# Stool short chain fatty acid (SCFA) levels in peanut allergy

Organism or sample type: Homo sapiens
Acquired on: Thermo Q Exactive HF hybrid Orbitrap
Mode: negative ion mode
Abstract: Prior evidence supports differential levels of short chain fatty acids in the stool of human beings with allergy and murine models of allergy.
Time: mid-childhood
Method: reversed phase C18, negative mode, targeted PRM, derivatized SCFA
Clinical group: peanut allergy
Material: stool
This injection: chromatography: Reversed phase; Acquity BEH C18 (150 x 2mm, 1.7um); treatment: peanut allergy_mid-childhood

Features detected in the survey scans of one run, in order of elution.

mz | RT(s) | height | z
333.8984 | 527 | 6.9e3 | -
243.0061 | 527 | 2.2e4 | -
433.8717 | 527 | 8.3e3 | -
260.0046 | 527 | 7.6e3 | -
347.0137 | 527 | 7.6e3 | -
245.0048 | 527 | 6.5e3 | -
451.0230 | 527 | 6.5e3 | -
188.9326 | 527 | 6.4e3 | -
218.0569 | 527 | 1.2e4 | -
272.8991 | 527 | 9.4e3 | -
362.9414 | 527 | 8.4e3 | -
271.0413 | 527 | 8.3e3 | -
377.0446 | 527 | 7.4e3 | -
333.0547 | 527 | 7.2e3 | -
182.9767 | 527 | 6.3e3 | -
403.0220 | 527 | 6.0e3 | -
264.8772 | 528 | 7.7e3 | -
260.9804 | 528 | 7.4e3 | -
298.8466 | 528 | 6.8e3 | -
190.9932 | 528 | 2.4e4 | -
227.9666 | 528 | 6.5e3 | -
394.8873 | 528 | 2.4e4 | -
471.2426 | 528 | 1.4e4 | -
233.9665 | 528 | 1.2e4 | -
327.9922 | 528 | 7.5e3 | -
307.8752 | 528 | 7.4e3 | -
217.0291 | 528 | 7.3e3 | -
352.8724 | 528 | 6.9e3 | -
259.8562 | 528 | 6.9e3 | -
255.8222 | 529 | 3.9e4 | -
492.7864 | 529 | 1.5e4 | -
367.7691 | 529 | 1.2e4 | -
396.8855 | 529 | 1.2e4 | -
233.9467 | 529 | 9.5e3 | -
273.9066 | 529 | 8.9e3 | -
477.0384 | 529 | 7.8e3 | -
269.0256 | 529 | 7.6e3 | -
252.9942 | 529 | 6.1e3 | -
181.9734 | 529 | 2.4e4 | -
494.7841 | 529 | 2.0e4 | -
195.0045 | 529 | 7.1e3 | -
154.9274 | 529 | 6.6e3 | -
496.7815 | 529 | 9.1e3 | -
186.9290 | 529 | 6.3e3 | -
385.0112 | 529 | 6.2e3 | -
455.0963 | 529 | 2.3e4 | -
470.2050 | 529 | 1.4e4 | -
216.0129 | 529 | 7.5e3 | -
300.8440 | 529 | 7.4e3 | -
192.8900 | 529 | 6.8e3 | -
278.9902 | 529 | 6.6e3 | -
284.9806 | 529 | 6.4e3 | -
249.0156 | 530 | 6.9e3 | -
283.0577 | 530 | 6.8e3 | -
286.9125 | 530 | 6.4e3 | -
228.9635 | 530 | 6.1e3 | -
153.9324 | 530 | 1.4e4 | -
219.8453 | 530 | 9.0e3 | -
324.8591 | 530 | 7.6e3 | -
343.9063 | 530 | 6.7e3 | -
342.8252 | 530 | 8.2e3 | -
411.0103 | 530 | 8.0e3 | -
222.9110 | 530 | 6.4e3 | -
343.0226 | 530 | 6.3e3 | -
359.9186 | 530 | 8.2e3 | -
472.1591 | 531 | 1.2e4 | -
315.8335 | 531 | 1.1e4 | -
183.0068 | 531 | 9.6e3 | -
253.1083 | 531 | 7.8e3 | -
371.9442 | 531 | 7.4e3 | -
230.9089 | 531 | 7.1e3 | -
333.8985 | 531 | 6.3e3 | -
369.9471 | 531 | 9.3e3 | -
294.1100 | 531 | 8.4e3 | -
221.9027 | 531 | 7.0e3 | -
361.9155 | 531 | 7.0e3 | -
306.9824 | 531 | 1.6e4 | -
424.8187 | 531 | 6.3e3 | -
219.0448 | 531 | 1.8e4 | -
265.0307 | 531 | 1.0e4 | -
262.8514 | 531 | 1.0e4 | -
369.0194 | 531 | 8.3e3 | -
292.0109 | 531 | 8.0e3 | -
226.9006 | 531 | 7.7e3 | -
260.9806 | 531 | 7.3e3 | -
287.0125 | 531 | 6.5e3 | -
356.0237 | 532 | 7.9e3 | -
380.9996 | 532 | 6.9e3 | -
185.0062 | 532 | 6.2e3 | -
214.0484 | 532 | 6.2e3 | -
235.8615 | 532 | 2.0e4 | -
261.0995 | 532 | 9.9e3 | -
201.0541 | 532 | 6.2e3 | -
307.1052 | 532 | 9.1e3 | -
343.0027 | 532 | 7.2e3 | -
164.9962 | 532 | 7.1e3 | -
195.0046 | 532 | 7.0e3 | -
200.9192 | 532 | 6.9e3 | -
174.9979 | 532 | 1.0e4 | -
272.9969 | 532 | 7.6e3 | -
249.9639 | 533 | 7.6e3 | -
307.8752 | 533 | 7.2e3 | -
322.1663 | 533 | 1.1e4 | -
375.0289 | 533 | 7.9e3 | -
261.8926 | 533 | 6.9e3 | -
349.0294 | 533 | 8.4e3 | -
403.8788 | 533 | 7.6e3 | -
433.0123 | 533 | 7.3e3 | -
269.0257 | 533 | 6.5e3 | -
262.9924 | 534 | 3.8e4 | -
276.1607 | 534 | 2.3e4 | -
300.9918 | 534 | 1.9e4 | -
425.3027 | 534 | 1.3e4 | -
174.9966 | 534 | 1.1e4 | -
174.9141 | 534 | 8.3e3 | -
207.8775 | 534 | 6.8e3 | -
253.1083 | 534 | 6.6e3 | -
315.0074 | 534 | 1.3e4 | -
259.9339 | 534 | 7.4e3 | -
495.0290 | 534 | 6.7e3 | -
221.9026 | 534 | 6.0e3 | -
171.8310 | 535 | 3.6e4 | -
277.0116 | 535 | 1.3e4 | -
215.0134 | 535 | 7.6e3 | -
379.2342 | 535 | 6.1e3 | -
234.7615 | 535 | 2.6e4 | -
498.0128 | 535 | 1.3e4 | -
153.8677 | 535 | 8.6e3 | -
409.0143 | 535 | 6.6e3 | -
346.9976 | 535 | 1.0e4 | -
310.9966 | 535 | 9.3e3 | -
441.0207 | 535 | 6.0e3 | -
469.1093 | 536 | 4.0e4 | 1
324.1728 | 536 | 2.9e4 | -
219.9230 | 536 | 1.9e4 | -
402.1191 | 536 | 1.8e4 | -
236.7588 | 536 | 1.0e4 | -
221.9209 | 536 | 9.6e3 | -
201.0540 | 536 | 7.2e3 | -
312.9731 | 536 | 1.4e4 | -
442.8945 | 536 | 8.6e3 | -
343.0225 | 536 | 7.1e3 | -
195.0051 | 536 | 8.4e3 | -
234.9835 | 536 | 7.2e3 | -
254.8922 | 536 | 9.0e3 | -
382.9989 | 536 | 8.4e3 | -
164.8948 | 536 | 8.3e3 | -
256.8897 | 536 | 7.9e3 | -
186.8875 | 536 | 7.2e3 | -
185.0062 | 536 | 6.4e3 | -
452.1946 | 537 | 2.4e4 | 1
164.9280 | 537 | 1.3e4 | -
221.9026 | 537 | 6.5e3 | -
181.0089 | 537 | 6.1e3 | -
237.1107 | 537 | 1.6e4 | -
185.0272 | 537 | 6.9e3 | -
380.9997 | 537 | 6.8e3 | -
216.9370 | 537 | 7.8e3 | -
429.8601 | 537 | 6.7e3 | -
253.1083 | 537 | 6.1e3 | -
309.8567 | 537 | 1.3e4 | -
219.8623 | 538 | 7.1e3 | -
174.9970 | 538 | 9.7e3 | -
159.1018 | 538 | 8.1e3 | -
343.0026 | 538 | 7.1e3 | -
170.9868 | 538 | 1.9e4 | -
287.0124 | 538 | 7.9e3 | -
272.9806 | 538 | 6.1e3 | -
329.0433 | 538 | 8.5e3 | -
233.9467 | 538 | 8.1e3 | -
327.9922 | 538 | 7.6e3 | -
294.9986 | 538 | 7.5e3 | -
186.9983 | 538 | 7.0e3 | -
180.8990 | 538 | 7.0e3 | -
158.8923 | 538 | 6.9e3 | -
197.0027 | 538 | 6.7e3 | -
403.8788 | 538 | 6.4e3 | -
252.9942 | 538 | 6.3e3 | -
300.9919 | 539 | 1.4e4 | -
379.2342 | 539 | 6.9e3 | -
425.0260 | 539 | 6.9e3 | -
325.0320 | 539 | 6.2e3 | -
314.8742 | 539 | 7.6e3 | -
342.1291 | 539 | 6.6e3 | -
333.9384 | 539 | 6.1e3 | -
172.8296 | 539 | 1.0e4 | -
344.1446 | 539 | 7.1e3 | -
341.1257 | 540 | 3.1e4 | -
154.0137 | 540 | 6.9e3 | -
362.9414 | 540 | 6.4e3 | -
164.9961 | 540 | 7.6e3 | -
377.0445 | 540 | 7.2e3 | -
405.0008 | 540 | 6.1e3 | -
304.0531 | 540 | 7.8e3 | -
307.8908 | 540 | 7.2e3 | -
186.8875 | 540 | 6.4e3 | -
183.0068 | 541 | 7.5e3 | -
297.0169 | 541 | 7.0e3 | -
256.8465 | 541 | 6.8e3 | -
190.9932 | 541 | 2.6e4 | -
472.2206 | 541 | 1.2e4 | -
272.9969 | 541 | 8.5e3 | -
333.0546 | 541 | 8.1e3 | -
219.8452 | 541 | 7.7e3 | -
228.9635 | 541 | 7.4e3 | -
253.0306 | 541 | 9.2e3 | -
286.9126 | 541 | 7.5e3 | -
307.8752 | 541 | 6.8e3 | -
195.0053 | 541 | 6.6e3 | -
395.0151 | 541 | 6.5e3 | -
331.0722 | 541 | 6.4e3 | -
259.8164 | 541 | 1.3e4 | -
415.2167 | 541 | 7.3e3 | -
352.8725 | 541 | 6.9e3 | -
254.8922 | 541 | 6.8e3 | -
207.9841 | 541 | 6.6e3 | -
333.8984 | 541 | 6.3e3 | -
278.9902 | 541 | 6.2e3 | -
201.0540 | 541 | 6.1e3 | -
226.9006 | 542 | 6.1e3 | -
207.0247 | 542 | 7.4e3 | -
283.0577 | 542 | 7.1e3 | -
162.9980 | 542 | 6.8e3 | -
230.9890 | 542 | 1.2e4 | -
329.8388 | 542 | 1.5e4 | -
261.8926 | 542 | 7.7e3 | -
180.8990 | 542 | 6.2e3 | -
418.9967 | 542 | 6.0e3 | -
342.8252 | 543 | 6.1e3 | -
347.2443 | 543 | 2.5e4 | 1
337.1873 | 543 | 1.3e4 | -
286.9763 | 543 | 8.3e3 | -
216.0129 | 543 | 7.2e3 | -
297.0169 | 543 | 7.0e3 | -
317.8306 | 543 | 7.0e3 | -
225.9156 | 543 | 6.6e3 | -
170.9866 | 543 | 1.5e4 | -
194.9054 | 543 | 9.7e3 | -
176.9515 | 543 | 7.5e3 | -
230.9088 | 543 | 6.7e3 | -
324.8590 | 543 | 6.6e3 | -
421.0131 | 543 | 6.5e3 | -
403.8788 | 543 | 6.4e3 | -
324.0172 | 543 | 6.3e3 | -
382.9989 | 543 | 6.2e3 | -
166.9261 | 543 | 9.8e3 | -
374.0142 | 543 | 7.2e3 | -
249.9639 | 543 | 6.6e3 | -
181.0089 | 544 | 7.8e3 | -
362.9414 | 544 | 7.2e3 | -
249.0156 | 544 | 6.9e3 | -
405.0009 | 544 | 6.9e3 | -
256.8465 | 544 | 6.3e3 | -
442.1486 | 544 | 4.0e4 | 1
261.0167 | 544 | 2.0e4 | -
293.8851 | 544 | 1.6e4 | -
275.9063 | 544 | 7.9e3 | -
235.8606 | 544 | 1.9e4 | -
259.9339 | 544 | 7.4e3 | -
154.9953 | 545 | 8.3e3 | -
201.1128 | 545 | 7.6e3 | -
234.1581 | 545 | 7.4e3 | -
271.0413 | 545 | 6.0e3 | -
253.1083 | 545 | 2.6e4 | -
470.1435 | 545 | 1.0e4 | -
437.0987 | 545 | 8.4e3 | -
187.8731 | 545 | 6.8e3 | -
376.9864 | 545 | 6.0e3 | -
251.0926 | 545 | 6.3e3 | -
228.9085 | 546 | 6.9e3 | -
202.9934 | 546 | 1.4e4 | -
235.8636 | 546 | 1.2e4 | -
184.0076 | 546 | 1.0e4 | -
282.1409 | 546 | 1.0e4 | -
267.0263 | 546 | 9.7e3 | -
433.8718 | 546 | 8.2e3 | -
377.0248 | 546 | 6.9e3 | -
200.9192 | 546 | 6.7e3 | -
291.1664 | 546 | 1.5e4 | -
327.9922 | 546 | 8.0e3 | -
259.0208 | 546 | 6.0e3 | -
308.1566 | 546 | 3.9e4 | -
283.1346 | 546 | 2.2e4 | -
246.1578 | 546 | 1.6e4 | -
160.9347 | 546 | 1.6e4 | -
212.9106 | 546 | 9.2e3 | -
185.0062 | 546 | 7.2e3 | -
418.9968 | 546 | 7.1e3 | -
342.0515 | 547 | 1.8e4 | -
344.0493 | 547 | 1.1e4 | -
207.0047 | 547 | 1.1e4 | -
207.9839 | 547 | 6.8e3 | -
153.0161 | 547 | 6.2e3 | -
243.1480 | 547 | 1.7e4 | -
361.0134 | 547 | 1.1e4 | -
318.9825 | 547 | 1.0e4 | -
294.9988 | 547 | 9.4e3 | -
280.1312 | 547 | 9.2e3 | -
333.9385 | 547 | 8.2e3 | -
161.8932 | 547 | 6.6e3 | -
215.0134 | 547 | 6.4e3 | -
495.0291 | 547 | 7.1e3 | -
221.9027 | 547 | 7.0e3 | -
342.8253 | 547 | 7.3e3 | -
328.9040 | 548 | 2.0e4 | -
266.1149 | 548 | 9.3e3 | -
164.9962 | 548 | 7.2e3 | -
242.0138 | 548 | 7.2e3 | -
234.1581 | 548 | 7.0e3 | -
475.2682 | 548 | 2.1e4 | -
443.2577 | 548 | 1.4e4 | -
176.9515 | 548 | 8.5e3 | -
259.8562 | 548 | 8.1e3 | -
362.9414 | 548 | 6.4e3 | -
216.9927 | 548 | 1.9e4 | -
339.2002 | 548 | 1.8e4 | -
219.8453 | 548 | 7.9e3 | -
335.0539 | 548 | 7.0e3 | -
267.8482 | 549 | 2.1e4 | -
363.0290 | 549 | 1.6e4 | -
324.1760 | 549 | 1.5e4 | -
415.1378 | 549 | 1.5e4 | -
174.9976 | 549 | 1.1e4 | -
288.9957 | 549 | 1.1e4 | -
451.2709 | 549 | 8.8e3 | -
249.0192 | 549 | 8.7e3 | -
174.9140 | 549 | 8.3e3 | -
235.8609 | 549 | 2.0e4 | -
403.8788 | 549 | 8.6e3 | -
477.0384 | 550 | 7.9e3 | -
324.0173 | 550 | 7.1e3 | -
249.9639 | 550 | 6.8e3 | -
354.0403 | 550 | 1.3e4 | -
311.0164 | 550 | 8.9e3 | -
187.8731 | 550 | 7.6e3 | -
334.9928 | 550 | 3.8e4 | -
321.1572 | 550 | 1.5e4 | -
408.2245 | 550 | 1.4e4 | -
320.8911 | 550 | 1.1e4 | -
330.8996 | 550 | 8.8e3 | -
304.0918 | 550 | 1.6e4 | -
379.0040 | 550 | 1.2e4 | -
308.9165 | 550 | 1.0e4 | -
405.0008 | 550 | 8.7e3 | -
381.0271 | 550 | 8.4e3 | -
374.0142 | 550 | 8.3e3 | -
187.9413 | 550 | 7.2e3 | -
343.0227 | 551 | 1.0e4 | -
180.8127 | 551 | 9.2e3 | -
495.0291 | 551 | 6.9e3 | -
232.7640 | 551 | 4.0e4 | -
199.9209 | 551 | 2.3e4 | -
248.9992 | 551 | 1.2e4 | -
395.0151 | 551 | 8.9e3 | -
230.7663 | 551 | 3.9e4 | -
381.0195 | 551 | 2.1e4 | -
263.0121 | 551 | 1.6e4 | -
256.8465 | 551 | 8.3e3 | -
347.0135 | 551 | 8.1e3 | -
269.0257 | 551 | 7.7e3 | -
339.0087 | 551 | 3.4e4 | -
250.9950 | 551 | 2.6e4 | -
454.2103 | 551 | 2.1e4 | -
326.1880 | 551 | 1.8e4 | -
363.0089 | 551 | 1.4e4 | -
255.0063 | 551 | 1.2e4 | -
321.0380 | 551 | 1.1e4 | -
279.0071 | 552 | 3.2e4 | -
232.9147 | 552 | 2.8e4 | -
472.2209 | 552 | 1.7e4 | -
374.9069 | 552 | 1.7e4 | -
415.0215 | 552 | 1.6e4 | -
385.0106 | 552 | 1.5e4 | -
427.0412 | 552 | 1.5e4 | -
184.8892 | 552 | 1.2e4 | -
331.0227 | 552 | 2.8e4 | -
260.9969 | 552 | 2.6e4 | -
236.9994 | 552 | 2.4e4 | -
331.0026 | 552 | 2.3e4 | -
344.9793 | 552 | 2.2e4 | -
333.1770 | 553 | 3.6e4 | -
321.0182 | 553 | 3.1e4 | -
353.0244 | 553 | 3.0e4 | -
178.9484 | 554 | 3.9e4 | -
153.0519 | 554 | 3.2e4 | -
347.0545 | 554 | 2.9e4 | -
283.0503 | 555 | 4.0e4 | -
242.4123 | 555 | 3.4e4 | -
415.0738 | 555 | 3.1e4 | -
153.6885 | 555 | 3.0e4 | -
457.0648 | 556 | 3.0e4 | -
233.0043 | 556 | 2.9e4 | -
271.9214 | 557 | 3.7e4 | -
238.9948 | 557 | 3.5e4 | -
203.9364 | 557 | 3.1e4 | -
283.0213 | 557 | 2.5e4 | -
319.0225 | 557 | 1.9e4 | -
213.1039 | 557 | 2.9e4 | -
200.9976 | 557 | 2.3e4 | -
279.9548 | 557 | 2.0e4 | -
